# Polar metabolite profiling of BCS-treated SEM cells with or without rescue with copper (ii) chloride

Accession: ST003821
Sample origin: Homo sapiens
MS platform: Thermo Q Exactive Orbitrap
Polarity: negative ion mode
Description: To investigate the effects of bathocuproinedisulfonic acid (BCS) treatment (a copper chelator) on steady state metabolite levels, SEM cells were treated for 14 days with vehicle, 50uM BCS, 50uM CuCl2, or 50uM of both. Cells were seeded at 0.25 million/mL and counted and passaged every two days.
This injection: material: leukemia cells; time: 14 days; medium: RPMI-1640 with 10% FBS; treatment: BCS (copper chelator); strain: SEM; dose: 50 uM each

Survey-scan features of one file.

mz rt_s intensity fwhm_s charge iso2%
75.009 7 9.2e6 6 - -
75.009 10 9.9e6 6 - -
135.945 13 2.7e6 54 1 40
75.009 14 9.7e6 7 - -
75.009 25 9.6e6 11 - -
94.981 31 4.4e6 18 - -
91.022 31 1.9e6 7 - -
75.009 34 9.1e6 13 - -
75.009 46 9.3e6 7 - -
94.981 46 4.4e6 15 - -
75.009 62 8.8e6 6 - -
75.009 65 9.0e6 6 - -
94.981 65 4.4e6 6 - -
75.009 69 8.8e6 15 - -
75.009 77 8.4e6 9 - -
75.009 92 8.5e6 11 - -
885.556 104 1.3e7 9 1 18
883.541 104 2.2e6 9 1 -
654.305 106 4.1e6 6 1 5
75.009 106 9.0e6 12 - -
788.551 106 5.9e6 9 1 19
94.981 106 4.9e6 36 - -
298.943 106 2.0e6 6 - -
311.169 107 9.2e6 9 1 4
325.185 107 7.1e6 8 1 -
283.264 107 1.3e7 8 1 -
297.153 107 5.8e6 8 1 -
766.545 107 3.8e6 10 1 -
378.956 108 2.5e6 12 - -
255.233 109 1.8e7 9 1 1
454.969 110 7.7e6 10 - -
243.016 110 3.6e6 9 1 -
275.979 110 2.8e6 12 - -
422.997 110 5.7e8 10 1 7
379.007 110 5.0e8 10 1 8
226.018 110 1.3e8 10 1 4
153.997 110 8.1e7 12 1 4
333.014 110 6.0e7 10 1 14
306.986 110 4.4e7 10 1 9
847.008 110 4.2e7 10 1 25
350.976 110 3.5e7 10 1 9
332.006 110 9.3e6 9 - -
152.989 110 7.3e6 12 - -
169.992 110 5.6e6 13 - -
276.988 110 3.8e6 9 1 9
180.013 110 3.4e6 12 - -
94.115 110 2.1e6 10 - -
391.024 110 1.9e6 10 - -
242.013 112 4.6e7 9 - -
347.035 112 7.1e6 9 1 -
349.009 112 6.9e6 10 1 12
260.992 112 3.2e6 10 1 8
224.002 112 2.8e6 8 - -
259.984 112 2.5e6 9 - -
265.029 112 2.1e6 9 - -
364.988 113 8.4e6 12 - -
408.981 113 5.2e6 9 - -
423.056 113 2.8e6 10 - -
379.057 113 2.6e6 9 - -
378.967 113 2.3e6 10 - -
274.003 113 7.7e6 7 1 5
293.176 113 6.2e6 9 1 -
798.254 113 2.6e6 9 1 -
821.579 113 2.1e6 20 - -
244.008 113 2.0e6 10 - -
393.022 113 1.9e6 10 - -
374.246 115 9.4e6 8 1 -
820.576 116 3.5e6 20 - -
309.171 116 2.4e6 8 - -
547.963 117 1.9e7 10 1 41
171.139 120 5.7e6 13 1 -
346.051 122 1.3e7 6 1 4
302.061 122 6.0e6 7 1 5
157.123 122 1.5e7 9 1 -
138.002 122 2.2e6 9 - -
333.092 123 7.7e6 7 1 4
212.012 123 2.0e6 9 1 35
289.102 125 2.1e6 7 1 -
192.049 125 1.0e7 9 1 5
165.041 125 7.3e6 9 1 8
143.108 126 1.1e7 10 1 -
373.130 126 3.8e6 9 1 3
242.176 131 5.5e6 6 1 -
129.092 132 1.3e7 7 1 -
208.008 132 1.9e6 9 1 -
457.054 133 3.1e6 7 1 9
129.056 138 2.4e6 7 - -
155.986 140 5.1e7 7 1 34
135.056 140 3.6e7 6 1 -
115.076 140 2.3e7 6 1 -
199.976 140 1.2e7 7 1 34
151.051 140 7.6e6 6 1 -
141.983 140 6.8e6 6 1 33
161.036 140 6.8e6 6 1 -
312.996 140 6.2e6 12 1 9
125.988 140 5.2e6 6 1 34
515.981 140 4.8e6 4 1 9
165.067 140 3.3e6 7 1 -
237.052 140 2.7e6 4 1 27
121.041 140 2.3e6 6 - -
126.996 140 2.1e6 6 - -
259.031 141 1.4e7 5 2 -
75.009 143 8.9e6 9 - -
75.009 147 8.9e6 14 - -
91.022 159 2.9e6 28 1 3
170.002 165 1.6e7 14 1 33
305.031 165 2.0e6 18 1 -
232.987 167 4.2e6 10 1 4
148.994 167 3.0e6 79 - -
261.937 167 2.2e6 14 1 -
94.981 170 5.5e6 76 - -
178.992 171 5.7e6 73 - -
259.532 171 2.7e6 30 - -
195.030 173 3.5e6 17 1 -
91.022 173 2.1e6 58 - -
259.031 174 8.8e6 30 1 -
227.020 174 3.6e6 12 1 -
211.025 174 2.1e6 11 1 -
121.029 176 4.7e6 22 1 -
254.067 177 2.7e6 19 1 -
111.009 188 4.1e7 12 1 1
83.014 188 5.6e6 12 1 -
94.981 192 5.7e6 10 - -
110.991 192 2.8e6 7 - -
151.040 194 2.7e6 13 - -
223.025 194 2.7e6 17 1 3
126.968 195 3.1e6 7 - -
410.960 199 9.4e6 18 1 9
458.909 200 3.3e7 41 - -
75.009 200 8.7e6 28 - -
460.905 200 5.9e6 40 1 -
381.970 200 4.1e6 26 - -
124.991 200 4.1e6 10 1 -
138.986 200 2.1e6 7 - -
459.912 202 5.8e6 41 - -
126.968 204 7.4e6 9 - -
124.994 207 3.4e6 7 - -
126.968 208 9.6e6 4 - -
138.986 213 1.2e7 7 - -
126.968 213 1.2e7 4 - -
854.889 213 4.7e6 19 1 33
426.907 213 2.2e6 23 - -
292.964 214 1.3e7 41 1 16
365.975 214 4.8e6 31 1 -
430.930 214 2.0e6 32 - -
426.937 215 3.2e8 38 1 12
338.958 215 1.4e7 37 - -
129.019 216 4.7e6 13 - -
153.992 216 3.5e6 18 1 -
122.991 217 1.4e7 16 - -
429.936 218 6.5e6 34 - -
228.951 220 1.6e7 66 - -
123.009 220 4.6e6 63 - -
170.958 221 3.6e6 60 - -
289.953 224 3.4e6 46 1 -
184.961 224 6.8e7 70 1 10
153.007 224 2.1e6 44 - -
136.004 226 3.9e6 48 - -
395.168 226 2.8e6 13 - -
139.989 229 1.0e7 9 - -
124.994 229 7.6e6 22 - -
291.957 229 3.4e6 35 - -
154.963 230 3.5e7 74 - -
822.914 230 9.9e6 54 1 32
117.019 230 2.7e6 10 - -
128.964 230 1.9e6 12 - -
126.968 232 1.3e7 58 - -
114.968 232 2.9e6 45 - -
123.999 233 4.4e6 19 - -
394.750 234 2.9e6 11 - -
139.989 235 1.3e7 6 - -
140.982 236 8.9e6 15 - -
398.968 236 3.3e6 19 - -
197.977 236 2.3e6 15 - -
139.023 236 2.0e6 16 - -
110.991 238 5.4e7 6 - -
153.988 238 1.9e6 6 - -
382.947 239 3.3e6 50 - -
124.987 240 2.6e6 20 - -
260.969 240 1.9e6 12 - -
155.966 242 3.0e6 51 - -
201.021 242 2.8e6 10 - -
87.997 243 3.2e6 19 - -
110.991 245 6.4e7 9 - -
395.180 246 4.1e6 7 - -
154.985 246 8.0e6 26 - -
205.974 246 2.4e6 16 - -
229.016 246 2.0e6 10 - -
153.992 248 1.1e7 32 - -
261.974 248 4.0e6 6 - -
106.996 248 3.0e6 12 - -
395.049 249 2.1e6 23 - -
173.007 249 2.7e6 22 - -
258.096 251 4.7e6 10 - -
135.986 252 9.7e6 16 - -
257.866 252 5.2e6 6 - -
206.990 252 3.6e6 25 - -
352.981 252 2.2e6 12 - -
87.996 254 3.6e6 7 - -
156.959 254 3.4e6 70 - -
154.996 254 2.5e6 13 - -
114.968 254 2.1e6 12 - -
233.977 254 2.1e6 6 - -
394.881 255 2.4e6 16 - -
257.937 255 2.1e6 19 - -
139.989 255 2.5e7 13 - -
142.963 255 7.6e6 66 - -
260.969 255 2.4e6 6 - -
335.016 255 2.2e6 8 - -
110.991 256 6.8e7 15 - -
139.023 256 3.1e6 38 - -
126.986 256 2.5e6 10 - -
218.990 256 2.5e6 25 - -
188.984 256 2.4e6 13 - -
120.999 256 2.0e6 6 - -
164.018 258 2.3e6 35 - -
122.991 259 5.2e7 22 - -
139.989 259 2.7e7 6 - -
153.992 261 9.9e6 4 - -
168.045 261 2.0e6 12 - -
107.991 262 8.0e6 122 - -
82.996 262 4.0e6 63 - -
138.991 262 3.9e6 17 - -
201.021 262 3.3e6 38 - -
153.989 262 3.0e6 20 - -
122.991 264 5.7e7 4 - -
199.991 264 2.4e6 25 - -
795.940 264 2.3e6 7 - -
152.989 265 2.0e8 125 - -
230.981 265 9.7e6 13 - -
112.987 265 5.4e6 99 - -
260.969 265 3.4e6 36 - -
232.986 265 3.1e6 9 - -
228.008 265 2.8e6 41 - -
262.989 265 2.4e6 6 - -
138.942 265 2.1e6 16 - -
94.996 265 2.0e6 22 - -
87.996 267 4.3e6 15 - -
335.016 267 2.2e6 9 - -
123.986 268 4.2e6 36 - -
88.106 268 2.4e6 7 - -
122.991 270 6.2e7 32 - -
197.977 270 7.2e6 20 - -
395.181 270 5.0e6 10 - -
212.018 270 3.2e6 16 - -
184.023 270 2.6e6 31 - -
353.974 270 2.5e6 6 - -
110.991 271 7.2e7 20 - -
246.985 271 2.9e6 4 - -
214.995 271 2.1e6 23 - -
258.026 271 2.0e6 23 - -
257.865 272 4.8e6 7 - -
207.982 272 3.3e6 9 - -
394.746 272 3.0e6 10 - -
126.986 272 2.2e6 7 - -
87.885 274 2.0e7 34 - -
228.997 274 4.5e6 16 - -
306.967 274 3.1e6 6 - -
154.996 274 2.9e6 13 - -
94.996 274 2.3e6 7 - -
129.019 274 1.9e6 9 - -
258.091 275 9.6e6 23 - -
87.997 275 5.6e6 10 - -
199.991 275 2.4e6 6 - -
139.029 275 2.2e6 17 - -
257.953 277 1.3e7 89 - -
198.002 277 4.5e6 61 - -
120.999 277 2.8e6 7 - -
352.981 277 2.8e6 20 - -
391.179 277 2.3e6 13 - -
234.985 278 4.2e6 16 - -
260.006 278 2.5e6 38 - -
75.009 278 2.1e6 7 - -
153.992 280 1.3e7 23 - -
106.996 280 4.0e6 45 - -
225.997 280 3.8e6 20 - -
88.106 280 2.5e6 23 - -
168.045 280 2.1e6 9 - -
241.974 280 2.0e6 4 - -
139.989 281 3.0e7 22 - -
197.481 281 7.2e6 61 - -
87.997 283 5.7e6 9 - -
154.996 283 2.9e6 7 - -
205.974 284 2.9e6 25 - -
208.974 284 2.6e6 12 - -
124.994 286 1.4e7 119 - -
175.010 286 7.0e6 111 - -
275.972 286 6.9e6 108 - -
197.977 286 6.0e6 20 - -
218.990 286 2.5e6 9 - -
258.000 287 1.1e7 67 - -
212.984 287 7.2e6 99 - -
173.007 287 2.9e6 12 - -
201.997 287 2.3e6 6 - -
164.018 287 2.2e6 9 - -
243.985 287 2.0e6 8 - -
258.095 288 6.9e6 6 - -
394.764 288 5.3e6 7 - -
259.970 288 4.4e6 60 - -
260.006 290 2.6e6 6 - -
184.023 290 2.6e6 9 - -
257.937 290 2.2e6 23 - -
176.984 290 2.2e6 10 - -
110.991 291 7.3e7 10 - -
394.992 291 1.7e7 48 - -
204.979 291 9.0e6 111 - -
394.754 291 8.9e6 6 - -
185.969 291 8.2e6 117 - -
395.165 291 3.8e6 6 - -
232.986 291 3.7e6 7 - -
255.981 291 2.6e6 44 - -
138.942 291 2.2e6 10 - -
259.984 293 4.0e8 114 - -
205.987 293 3.0e7 112 - -
168.984 293 1.9e7 124 - -
154.985 293 9.4e6 38 - -
171.015 293 7.6e6 105 - -
305.970 293 6.3e6 28 - -
188.984 293 3.8e6 12 - -
198.986 293 2.5e6 9 - -
232.974 294 3.6e7 112 - -
261.179 294 4.0e6 115 - -
231.990 294 3.2e7 112 - -
257.967 294 2.8e7 115 - -
215.995 294 7.8e6 108 - -
134.007 294 5.2e6 73 - -
258.087 294 4.1e6 6 - -
138.968 294 3.5e6 60 - -
212.018 294 2.9e6 16 - -
275.980 296 6.9e7 115 - -
795.940 296 3.5e6 28 - -
247.977 296 2.4e6 23 - -
201.992 297 8.6e6 103 - -
309.985 297 7.7e6 74 - -
111.994 297 5.3e6 114 - -
207.982 297 2.8e6 36 - -
139.029 297 2.6e6 52 - -
262.989 297 2.1e6 9 - -
229.959 298 1.2e7 122 - -
258.099 298 3.6e6 19 - -
273.976 299 6.5e7 114 - -
123.994 299 5.7e6 103 - -
214.995 299 3.2e6 31 - -
110.991 300 6.8e7 9 - -
151.981 300 1.0e7 68 - -
228.978 300 6.9e6 82 - -
87.996 300 6.2e6 6 - -
164.989 300 4.5e6 29 - -
138.992 300 4.3e6 36 - -
173.007 300 3.6e6 6 - -
152.984 300 2.3e6 7 - -
257.970 301 2.9e7 108 - -
245.982 302 1.8e7 112 - -
244.974 302 1.2e7 103 - -
352.981 302 3.3e6 22 - -
154.996 302 3.0e6 13 - -
205.974 302 2.9e6 7 - -
395.189 303 4.4e6 6 - -
394.757 303 7.5e6 7 - -
124.987 303 3.3e6 36 - -
255.982 303 2.4e6 17 - -
138.020 305 5.3e7 76 - -
257.993 305 1.8e7 111 - -
174.002 305 4.2e6 92 - -
170.991 305 3.3e6 22 - -
795.940 305 3.0e6 9 - -
88.106 305 2.8e6 7 - -
189.979 305 2.3e6 12 - -
395.050 306 2.8e6 7 - -
138.986 306 5.0e8 115 1 5
259.977 306 3.0e8 115 - -
350.976 306 1.4e8 115 - -
110.991 306 6.7e7 10 - -
303.975 306 5.5e7 114 - -
213.992 306 2.1e7 109 - -
199.983 306 1.9e7 108 - -
172.023 306 1.2e7 105 - -
153.992 306 1.1e7 9 - -
106.996 306 4.7e6 22 - -
229.016 306 3.2e6 9 - -
307.022 307 2.6e6 6 - -
214.987 307 5.2e6 66 - -
226.009 307 4.3e6 21 - -
260.992 309 3.4e7 106 - -
228.013 309 1.8e7 109 - -
126.986 309 2.5e6 10 - -
394.881 310 4.3e6 29 - -
257.937 310 2.7e6 16 - -
135.986 310 8.9e6 87 - -
123.986 310 3.8e6 7 - -
154.996 310 3.7e6 13 - -
305.978 310 2.0e6 13 - -
229.987 311 2.5e8 114 1 -
277.990 311 4.7e6 6 - -
257.963 312 1.1e7 63 - -
301.011 312 4.1e6 100 - -
168.045 312 2.8e6 9 - -
257.959 313 1.2e7 93 - -
398.967 313 7.9e6 35 - -
197.987 313 3.4e8 115 1 1
